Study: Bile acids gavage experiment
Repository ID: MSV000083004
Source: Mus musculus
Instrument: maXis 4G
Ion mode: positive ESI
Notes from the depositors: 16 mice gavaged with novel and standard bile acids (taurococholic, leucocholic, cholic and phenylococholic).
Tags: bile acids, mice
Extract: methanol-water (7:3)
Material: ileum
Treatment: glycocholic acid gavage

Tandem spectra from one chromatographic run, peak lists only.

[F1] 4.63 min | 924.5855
strong (>30%): 922.0092 923.0135
medium (5-30%): 462.2661
weak (<5%): 337.2531 463.2658 464.2719 480.2751 481.2780 498.2865 499.2911 516.2966

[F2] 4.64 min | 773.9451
strong (>30%): 462.2653 463.2704 480.2766 498.2867 516.2980
medium (5-30%): 337.2505 464.2668 481.2776 482.2774 499.2878 500.2880 517.3000 518.3022
weak (<5%): 319.2423 338.2545 465.2766 483.2796 501.2921 516.2306 538.2754 539.2823 772.3629

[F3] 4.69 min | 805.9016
strong (>30%): 120.0845 215.1018 362.1672 462.2675 480.2746 498.2878 516.2979
medium (5-30%): 187.1083 233.1714 262.1494 318.1806 363.1696 401.1992 447.2539 463.2679 464.2708 475.2586 476.2599 481.2841 499.2858 517.3043 538.2826 539.2693 554.2612 560.2650 633.3206 717.3071 718.3239

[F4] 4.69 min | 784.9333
strong (>30%): 462.2610 480.2776 498.2828 516.2961 538.2800
medium (5-30%): 337.2485 441.2605 462.1854 463.2702 464.2644 465.2729 481.2835 482.2793 499.2884 517.2960 518.2934 520.2762 521.2742 533.3328 539.2817 540.2792 554.3513
weak (<5%): 189.1011 463.2108 480.1997 498.2408 500.2916 516.2264

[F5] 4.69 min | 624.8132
strong (>30%): 622.0280
medium (5-30%): 185.1677 247.1113 623.0301
weak (<5%): 110.0774 213.1591 248.1119 249.1077 328.1874 540.0098

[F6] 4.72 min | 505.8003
strong (>30%): 229.1548 358.1397
medium (5-30%): 121.1031 151.1107 173.1230 175.1518 183.1526 199.1477 200.1389 201.1089 211.1431 229.0994 230.1579 291.1910 293.2017 305.2570 319.2404 323.1583 327.1601 333.2008 337.2480 367.2427 462.2652 463.2616 464.2757 467.2865 471.2192 480.2685

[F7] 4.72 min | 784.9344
strong (>30%): 462.2677 480.2757 498.2829 516.2959 538.2805 539.2782
medium (5-30%): 229.1528 244.1593 263.1306 279.2302 337.2483 358.1956 412.1203 463.2569 464.2731 465.2832 481.2726 482.2713 499.2882 500.2893 503.2604 517.2952 518.3070 520.2532 533.3292 540.2772 600.3585 688.3550

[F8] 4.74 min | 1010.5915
strong (>30%): 462.2674 480.2757 498.2863 516.3001
medium (5-30%): 337.2578 458.2952 463.2688 464.2759 465.2898 471.2317 478.2584 481.2764 482.2872 496.2763 496.3162 499.2830 517.2972 518.2928 533.3132 538.2735 669.3727
weak (<5%): 203.1067 221.1359 497.3102 500.2990 501.2900 520.2662 755.4533

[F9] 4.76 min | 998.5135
strong (>30%): 462.2662 463.2682 480.2766 481.2796 498.2857 516.2965
medium (5-30%): 337.2491 464.2680 482.2815 499.2915 517.3016
weak (<5%): 208.0672 289.1768 307.1877 331.1928 338.2581 420.2262 444.3051 465.2780 466.2876 483.2781 496.2723 500.2486 500.2888 501.2988 505.2092 518.2974 538.2783

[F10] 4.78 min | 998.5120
strong (>30%): 462.2649 480.2752 498.2860 516.2960
medium (5-30%): 337.2501 463.2685 464.2728 481.2762 482.2751 499.2895 500.2924 517.3039
weak (<5%): 126.0245 151.0788 289.1792 307.1884 326.2026 331.1881 338.2554 352.1509 463.2207 465.2802 478.2598 483.2858 496.2621 500.2461 518.2922 538.2900

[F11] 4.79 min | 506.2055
strong (>30%): 329.1696 330.1721
medium (5-30%): 86.0998 119.0617 142.0822 147.0823 148.0038 149.0977 159.1220 163.1108 173.1158 175.1196 187.1010 189.1185 199.0164 201.1284 220.1337 225.1562 241.1565 294.2107 317.2193 321.1910 328.1705 337.2530 371.2516 462.2557 481.2863 506.2093

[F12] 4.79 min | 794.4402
strong (>30%): 263.1385 419.2255 532.3077 538.2737
medium (5-30%): 136.0754 183.1508 213.1588 231.1124 249.1304 264.1390 265.1457 337.2456 362.2107 377.2377 401.2211 402.2106 420.2341 462.2627 480.2685 481.2824 500.2023 502.2579 504.3217 505.3175 514.2974 516.1848 533.3215 552.2105

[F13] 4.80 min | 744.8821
strong (>30%): 147.0794 260.1593 488.2526
medium (5-30%): 101.0759 130.0523 148.0806 185.1646 213.1655 229.0977 229.1552 261.1588 342.1823 462.2645 480.2650 489.2667 490.2510 541.3071 744.8855
weak (<5%): 86.1002 227.1399 243.1279 244.1334 251.1087 326.2056 343.1829 464.2696 471.2391 549.7884

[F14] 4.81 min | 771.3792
strong (>30%): 180.1028 303.1699 356.1343 462.2680 480.2718
medium (5-30%): 181.1060 304.1693 305.1831 337.2510 357.1336 463.2651 464.2796 468.2469 470.2644 481.2161 481.2901 498.2849
weak (<5%): 185.1353 187.1114 241.1565 257.1928 261.0938 275.1960 344.1736 476.2441 520.2166 593.3232 646.2929

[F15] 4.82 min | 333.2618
strong (>30%): 95.0909 107.0896 315.0499 316.0504
medium (5-30%): 79.0600 81.0749 91.0586 93.0743 96.0931 97.0687 105.0740 109.1054 119.0884 123.1182 131.0893 133.1045 135.1189 145.1031 203.0328 242.0593 258.0542 270.0551 271.0547 273.0396 286.0458 287.0518 288.0573 331.0798

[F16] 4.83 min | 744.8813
strong (>30%): 147.0790 260.1601 488.2511
medium (5-30%): 84.0499 130.0519 185.1656 229.1023 229.1563 261.1635 279.2332 297.2415 333.2611 342.1841 342.2399 480.2754 489.2545 490.2531
weak (<5%): 148.0800 186.1663 201.1061 213.1588 214.1626 243.1334 328.1870 334.2620 391.1993 463.2662 601.3295

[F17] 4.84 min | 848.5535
strong (>30%): 462.2672 463.2686 480.2774 498.2873
medium (5-30%): 260.1086 279.2312 297.2426 331.0765 333.2595 337.2473 464.2726 481.2797 482.2841 499.2932 516.2903 517.3121 808.0091
weak (<5%): 126.0221 208.0683 229.1387 235.1453 315.1688 315.2524 334.2636 338.2608 339.2553 518.3088 520.2718

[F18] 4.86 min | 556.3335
strong (>30%): 116.0738 201.1207 229.1543 230.1601 231.1118 275.1375 380.2246 538.2841 554.2448
medium (5-30%): 120.0863 139.1146 141.1067 162.0598 190.1605 215.1407 229.1206 232.1184 275.1069 330.2026 342.1979 413.2628 429.2397 455.2844 484.2570 502.2578 502.2967 520.2656 539.2775

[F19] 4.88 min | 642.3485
strong (>30%): 305.2120 466.3156 467.3186
medium (5-30%): 84.0876 123.0450 144.1054 148.0023 151.1145 166.0893 186.0893 190.0545 227.1764 229.1565 315.1748 322.2073 337.2514 407.2371 468.3311 554.2700 642.3464
weak (<5%): 99.0429 180.1121 212.1055 213.0949 279.2202 323.2201 462.2609 501.2249

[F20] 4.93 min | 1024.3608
strong (>30%): 412.2841 430.2965 466.3167 488.2981 520.3078 521.3099
medium (5-30%): 217.0808 337.2483 413.2874 414.2815 431.2946 448.3031 449.3093 462.2653 463.2707 467.3214 468.3205 480.2737 481.2820 489.3053 498.2867 502.2978 522.3225 523.3224 538.2849 539.2842 556.3300 560.2623

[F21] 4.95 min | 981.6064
strong (>30%): 412.2833 430.2932 448.3035 462.2644 466.3136
medium (5-30%): 337.2526 413.2836 431.2993 449.3055 463.2682 467.3172 480.2735 481.2787 498.2877 499.2920 516.2983 981.6063
weak (<5%): 319.2410 338.2548 414.2845 432.3052 464.2667 468.3254 482.2831 488.2977 496.2686 500.2906 517.3035

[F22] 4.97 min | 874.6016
strong (>30%): 412.2823 430.2932 466.3130
medium (5-30%): 337.2498 413.2859 431.2963 448.3028 449.3082 467.3152
weak (<5%): 177.0547 227.1415 291.1342 319.2427 338.2541 355.2611 373.2706 414.2923 432.3007 450.3067 462.2638 466.1922 468.3177 703.3312

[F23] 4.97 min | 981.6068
strong (>30%): 412.2817 430.2932 431.2939 448.3036 462.2611 466.3141 480.2782 498.2871
medium (5-30%): 337.2506 413.2901 449.3148 463.2708 467.3131 481.2861 499.2950 500.3058 516.2984 517.2972 518.2980 520.3087 570.2175 981.5968
weak (<5%): 338.2500 373.2661 464.2664 537.3378 554.3465 572.3735

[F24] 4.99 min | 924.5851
strong (>30%): 462.2659 480.2738 498.2851 922.0085
medium (5-30%): 337.2504 463.2688 464.2669 481.2796 482.2836 499.2937 516.2966 517.3000 923.0146
weak (<5%): 116.0728 126.0230 338.2521 355.2570 373.2647 412.2867 430.2910 449.2159 465.2745 483.2746 500.2863 512.2727 513.2698 518.2454 520.2208

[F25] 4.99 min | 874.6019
strong (>30%): 412.2827 430.2945
medium (5-30%): 291.1373 337.2538 338.2536 411.2886 413.2911 429.3016 431.2991 432.2977 448.2991 466.1897 466.3104 467.3180
weak (<5%): 86.1002 130.0528 136.0761 157.1320 173.0922 175.1534 177.0613 241.1938 319.2439 355.2618 373.2660 414.2853 449.3031 464.2756

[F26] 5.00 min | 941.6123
strong (>30%): 462.2620 480.2795 481.2784 498.2898 516.2991 533.3265
medium (5-30%): 173.1273 201.1222 208.0670 235.1030 244.1323 263.1354 337.2486 355.2594 399.3198 413.2925 430.2957 463.2772 475.1657 496.2635 496.2936 499.2885 500.2776 517.2939 534.3223 536.2200 538.2221 538.2721

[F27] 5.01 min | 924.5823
strong (>30%): 462.2670 480.2751 922.0102
medium (5-30%): 337.2496 463.2692 481.2794 498.2867 499.2873 516.2969 923.0131
weak (<5%): 120.0832 215.1432 244.0979 263.1336 299.1403 338.2556 355.2601 449.2165 464.2701 465.2661 466.3051 478.2575 482.2821 483.2818 496.2708 500.2924 517.2970 875.4537

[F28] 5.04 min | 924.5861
strong (>30%): 462.2646 463.2681 480.2758 498.2850 922.0088
medium (5-30%): 337.2492 464.2714 481.2786 482.2815 499.2897 516.2972 517.2986 923.0094
weak (<5%): 126.0252 319.2331 338.2444 355.2591 373.2733 460.2848 465.2702 478.2781 483.2783 496.2675 496.3133 497.2785 500.2878 514.3207 518.2985

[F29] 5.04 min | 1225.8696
strong (>30%): 373.2722 391.2825
medium (5-30%): 355.2613 374.2756 392.2862 817.5821 818.5858
weak (<5%): 356.2648 375.2802 409.2940 799.5690 819.5884

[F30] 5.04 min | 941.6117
strong (>30%): 462.2652 480.2758 498.2861 516.2966 517.2935 533.3255
medium (5-30%): 337.2480 355.2614 373.2719 463.2733 481.2814 499.2853 500.2845 514.3237 518.3010 534.3271 536.3040 538.2768
weak (<5%): 244.1279 397.3061 399.3233 417.3436 464.2562 480.2237 482.2819 496.2719 520.2621 535.3109

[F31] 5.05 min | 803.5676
strong (>30%): 341.2453 355.2615 359.2560 377.2747 395.2905
medium (5-30%): 120.0842 159.1227 187.1516 213.1682 215.1367 244.1017 295.2241 323.2412 342.2464 356.2595 359.1712 360.2550 373.2696 378.2731 396.2948 397.3031 462.2642
weak (<5%): 231.1358 360.2104 374.2868 375.2762 480.2684 603.3420

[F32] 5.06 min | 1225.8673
strong (>30%): 373.2718
medium (5-30%): 355.2623 374.2750 391.2824 392.2862 817.5811 818.5842
weak (<5%): 337.2516 353.2449 356.2668 371.2593 375.2780 389.2639 393.2899 815.5668 816.5746 819.5881

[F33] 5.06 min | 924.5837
strong (>30%): 462.2650 480.2759 481.2794 498.2875 516.2966 922.0081
medium (5-30%): 337.2513 463.2701 464.2744 482.2815 499.2892 500.2894 517.3007 923.0127
weak (<5%): 126.0256 213.1654 287.1736 319.2385 338.2550 355.2598 373.2718 460.2868 465.2821 478.3045 483.2948 496.2683 515.3205 518.2966

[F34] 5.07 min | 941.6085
strong (>30%): 462.2629 480.2783 481.2813 498.2890 516.2963 517.2980 533.3273 538.2758
medium (5-30%): 132.1046 136.0755 270.1783 299.1360 417.3270 463.2692 475.1672 476.1693 477.1758 482.2859 499.2867 500.2933 518.3047 520.2733 534.3242 535.3287 536.2928 537.2612 537.3029 539.2831

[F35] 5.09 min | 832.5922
strong (>30%): 353.2459 371.2569 373.2730 389.2668 407.2768 424.3035 429.2577
medium (5-30%): 271.1651 335.2363 354.2501 355.2630 372.2596 374.2770 390.2713 391.2781 408.2818 425.3051 426.3137 430.2648
weak (<5%): 244.0947 245.1568 336.2453 337.2521 356.2661 409.2830 426.2309 427.3218 447.2748

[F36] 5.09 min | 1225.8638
strong (>30%): 373.2713 391.2810 407.2785
medium (5-30%): 337.2477 353.2480 355.2605 371.2595 374.2776 375.2762 389.2676 392.2857 408.2798 409.2845 462.2705 464.2787 498.2918 516.2962 815.5829 816.5704 817.5797 818.5786
weak (<5%): 120.0828 356.2547 390.2693 480.2704 482.2654 797.5510 1117.5551

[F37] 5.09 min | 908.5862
strong (>30%): 464.2819
medium (5-30%): 462.2621 465.2834 466.2760 480.2754 482.2880 483.2971 498.2869 500.2988
weak (<5%): 129.1045 175.1477 201.1607 208.0664 291.1439 354.1735 355.2698 371.2512 374.2730 447.3051 452.2544 463.2746 467.2861 480.3375 481.2807 484.2833 499.2979 502.3090 503.3205

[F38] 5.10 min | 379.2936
strong (>30%): 129.0744 135.0822 143.0874 147.0828 151.0775 157.1027 161.0975 163.0777 175.0776 175.1130 185.0965 203.1084 344.2554
medium (5-30%): 81.0756 91.0596 109.1051 117.0728 119.0895 121.0686 131.0885 133.1040 171.1204 178.0862 185.1349 189.0894 189.1258 199.1120 245.1881

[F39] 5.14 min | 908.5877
strong (>30%): 464.2805 465.2836
medium (5-30%): 462.2660 466.2811 480.2782 482.2909 483.2957 498.2831 500.2986
weak (<5%): 215.1811 339.2643 340.2664 355.2610 373.2743 391.2843 463.2693 467.2826 481.2751 484.2896 499.2899 501.3062 502.3080

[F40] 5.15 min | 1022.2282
strong (>30%): 373.2722 391.2826 817.5813 818.5834
medium (5-30%): 355.2616 374.2752 392.2862 819.5901
weak (<5%): 356.2655 375.2772 393.2878 799.5692 800.5742 820.5921

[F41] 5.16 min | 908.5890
strong (>30%): 464.2808
medium (5-30%): 465.2857 466.2862 480.2738 482.2896 483.2966 500.2997
weak (<5%): 126.0256 175.1492 201.1650 208.0679 321.2525 337.2446 339.2670 340.2694 354.1724 355.2612 373.2771 462.2653 463.2689 467.2765 481.2822 484.2919 498.2859 501.3005

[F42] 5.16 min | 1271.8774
strong (>30%): 391.2848 482.2901 500.3028 817.5815 818.5903 908.5873
medium (5-30%): 373.2760 392.2820 464.2777 483.2964 498.2822 501.3011 502.2977 819.5864 909.5975 910.6017
weak (<5%): 355.2527 374.2770 393.2920 426.3362 432.2805 484.2910 499.2986 499.3360 503.3083 820.5906 907.5676 911.5834

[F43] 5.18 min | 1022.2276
strong (>30%): 373.2708 391.2818 817.5814 818.5846
medium (5-30%): 355.2617 374.2753 392.2855 819.5879
weak (<5%): 356.2632 375.2787 393.2896 611.3030 799.5750 820.5855

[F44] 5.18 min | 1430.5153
strong (>30%): 817.5823 818.5857
medium (5-30%): 391.2830 819.5914
weak (<5%): 373.2799 374.2769 392.2840 426.3125 500.3100 797.5583 817.4709 818.4810 820.5917 839.5660 1021.7444 1022.2455 1022.8611 1225.8687 1226.8641 1228.4022

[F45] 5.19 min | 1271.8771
strong (>30%): 391.2853 500.3015 501.3006 817.5819 818.5837
medium (5-30%): 373.2681 392.2768 464.2941 480.2672 482.2896 483.2892 484.2853 498.2853 500.2518 502.3015 572.3550 819.5972 820.5887 908.5042 908.5901 909.5947
weak (<5%): 301.1553 431.2813 504.3050 573.3528 819.5464 903.6048 1192.5706

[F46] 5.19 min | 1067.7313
strong (>30%): 373.2699 391.2810 464.2784 482.2943 500.3015 572.3572 817.5795
medium (5-30%): 355.2654 374.2776 392.2838 462.2649 465.2836 469.3410 483.2919 484.2933 494.2963 498.2884 500.2294 501.3064 502.3084 522.2837 536.3478 554.3502 573.3398 660.3577 818.5909 908.5842 909.5922

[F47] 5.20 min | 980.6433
strong (>30%): 518.3250 536.3352 554.3461 572.3552
medium (5-30%): 182.0834 337.2508 519.3282 520.3305 537.3384 555.3489 573.3604 574.3631
weak (<5%): 166.0865 319.2421 338.2559 339.2647 355.2608 431.2892 462.2692 462.3228 464.2779 498.2911 499.2894 500.3127 538.3417 556.3594 569.2041 570.2249

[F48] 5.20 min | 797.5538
strong (>30%): 353.2445 371.2548 372.2588
medium (5-30%): 243.1356 244.0881 353.1941 354.2474 355.2599 373.2704 389.2700 391.2802
weak (<5%): 111.0978 138.1368 147.1232 159.1185 185.1399 209.1542 227.1334 260.1036 275.1689 299.1393 337.2487 353.1135 356.2635 359.2041 386.2035 390.1562 546.3689

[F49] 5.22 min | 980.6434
strong (>30%): 464.2793 518.3273 536.3381 554.3433 572.3622
medium (5-30%): 136.0789 159.1192 182.0833 183.0852 201.1275 215.1385 217.1478 244.0982 337.2409 356.2675 430.2877 465.2905 480.2748 482.2882 500.3087 519.3320 536.2678 537.3359 538.3322 555.3413 555.3680 570.2155 573.3550

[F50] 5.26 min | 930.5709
strong (>30%): 522.2863
medium (5-30%): 208.0675 244.0942 339.2752 397.2679 407.2843 429.2606 432.2874 462.2675 463.2784 464.2766 465.2781 482.2924 486.2498 498.2878 500.3018 501.3127 502.2628 504.2761 507.2509 523.2839 524.2725 525.2285 525.2791
weak (<5%): 120.0896 151.1115 507.2877 520.2875

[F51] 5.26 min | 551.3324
strong (>30%): 130.0879 131.0839 147.1160 148.1026 159.0775 164.0393 260.2017 399.3241 417.3350
medium (5-30%): 118.0344 122.0303 130.0551 135.1152 157.1353 183.0681 201.1287 229.1566 247.1712 257.1926 282.1044 283.1211 331.1890 390.2672 426.1807 430.3080 518.3246 529.2299 543.3779
